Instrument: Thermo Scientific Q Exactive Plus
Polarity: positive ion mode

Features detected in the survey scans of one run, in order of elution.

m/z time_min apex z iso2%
332.3159 12.31 1.2e6 - -
744.3933 12.31 1.2e6 3 -
302.2690 12.31 1.1e6 - -
299.2583 12.31 9.1e5 - -
281.2476 12.31 9.1e5 - -
317.2687 12.31 9.0e5 - -
315.2530 12.32 3.4e6 - -
297.2425 12.32 3.2e6 - -
279.2320 12.32 2.3e6 - -
685.6922 12.32 1.8e6 3 -
700.3675 12.32 1.7e6 3 -
244.2637 12.32 1.6e6 - -
671.0169 12.32 1.3e6 3 -
488.2455 12.32 1.3e6 - -
399.3258 12.32 1.3e6 1 -
529.2720 12.32 1.2e6 - -
417.3363 12.32 1.2e6 1 -
470.3836 12.32 8.6e5 - -
304.2847 12.32 8.2e5 - -
258.2793 12.32 7.5e5 - -
719.7028 12.32 7.2e5 3 -
749.0539 12.32 5.1e5 3 -
558.4211 12.34 4.7e6 1 6
656.3416 12.34 1.4e6 3 -
541.3942 12.34 1.4e6 1 -
641.6661 12.34 1.2e6 3 -
909.4560 12.34 1.1e6 2 -
931.4688 12.34 9.5e5 - -
572.4003 12.34 8.7e5 1 35
953.4822 12.34 7.7e5 - -
690.6861 12.34 6.5e5 3 -
705.0272 12.34 6.2e5 3 -
442.3193 12.34 6.1e5 2 -
602.4473 12.34 5.6e5 - -
530.3713 12.34 5.5e5 - -
470.3323 12.35 4.4e6 1 -
457.3676 12.35 2.7e6 1 -
853.4939 12.35 2.5e6 1 16
439.3571 12.35 1.5e6 1 -
843.4170 12.35 1.4e6 2 -
